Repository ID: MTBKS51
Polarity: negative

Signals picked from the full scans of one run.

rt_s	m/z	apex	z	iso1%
1009	118.925	1.3e1	-	-
1009	222.846	1.5e1	-	-
1009	641.456	8.1e0	-	-
1010	234.824	3.1e1	-	-
1010	925.254	2.9e1	-	-
1010	759.617	2.5e1	-	-
1010	236.821	2.0e1	-	-
1010	699.510	1.9e1	-	-
1010	195.813	1.1e1	-	-
1010	691.525	2.6e1	-	-
1010	639.483	2.3e1	-	-
1010	795.597	1.6e1	-	-
1010	239.065	1.1e1	-	-
1010	763.599	1.1e1	-	-
1010	927.237	1.0e1	-	-
1010	735.550	6.1e0	-	-
1011	465.341	4.4e1	-	-
1011	201.863	4.1e1	-	-
1011	572.427	2.9e1	-	-
1011	695.553	1.8e1	-	-
1011	369.290	4.1e0	-	-
1012	669.506	2.9e1	-	-
1012	713.506	2.1e1	-	-
1012	761.622	1.0e1	-	-
1012	145.923	7.1e0	-	-
1012	218.827	3.3e1	-	-
1012	114.932	1.3e1	-	-
1012	670.530	1.3e1	-	-
1012	407.290	1.1e1	-	-
1013	452.324	2.9e1	-	-
1013	925.228	2.4e1	-	-
1013	118.903	1.8e1	-	-
1013	216.852	1.1e1	-	-
1013	263.170	3.4e1	-	-
1014	265.150	9.1e0	-	-
1014	718.959	7.1e0	-	-
1014	926.225	1.5e1	-	-
1015	485.280	3.0e1	-	-
1015	123.908	8.9e0	-	-
1015	132.900	1.6e1	-	-
1015	808.627	1.5e1	-	-
1015	102.931	1.3e1	-	-
1016	1002.264	1.5e1	-	-
1016	691.548	2.6e1	-	-
1016	917.688	1.2e1	-	-
1016	1001.271	1.0e1	-	-
1016	705.505	8.1e0	-	-
1016	765.639	7.1e0	-	-
1017	467.319	2.0e1	-	-
1017	407.275	1.5e1	-	-
1018	481.326	1.8e1	-	-
1018	699.492	1.1e1	-	-
1019	745.498	4.4e1	-	-
1019	293.187	1.5e1	-	-
1019	725.492	1.0e1	-	-
1019	638.171	6.1e0	-	-
1019	160.920	8.3e0	-	-
1019	806.199	8.1e0	-	-
1020	808.656	1.3e1	-	-
1020	692.556	1.3e1	-	-
1020	925.232	3.7e1	-	-
1021	796.573	1.3e1	-	-
1021	572.427	3.0e1	-	-
1021	684.496	1.9e1	-	-
1021	195.810	1.9e1	-	-
1021	682.538	1.3e1	-	-
1021	599.389	1.3e1	-	-
1022	541.429	2.7e1	-	-
1022	242.180	2.6e1	-	-
1022	198.862	1.7e1	-	-
1022	162.843	1.4e1	-	-
1022	182.989	1.3e1	-	-
1022	493.353	1.0e1	-	-
1022	338.762	6.1e0	-	-
1022	165.036	6.1e0	-	-
1023	585.370	3.1e1	-	-
1023	114.935	2.1e1	-	-
1023	1003.274	5.1e0	-	-
1023	220.830	2.5e1	-	-
1023	150.894	9.1e0	-	-
1024	135.897	4.2e1	-	-
1024	125.931	1.9e1	-	-
1024	235.824	1.9e1	-	-
1024	821.582	9.4e0	-	-
1024	368.975	6.1e0	-	-
1024	523.349	9.1e0	-	-
1025	293.185	1.9e1	-	-
1025	102.933	1.5e1	-	-
1025	573.204	1.2e1	-	-
1025	236.820	3.5e1	-	-
1025	178.850	1.6e1	-	-
1026	452.420	2.7e1	-	-
1026	184.868	2.2e1	-	-
1026	795.612	1.4e1	-	-
1026	120.897	1.1e1	-	-
1026	903.686	8.1e0	-	-
1027	691.533	3.0e1	-	-
1027	197.859	1.6e1	-	-
1027	132.992	9.1e0	-	-
1027	547.409	6.1e0	-	-
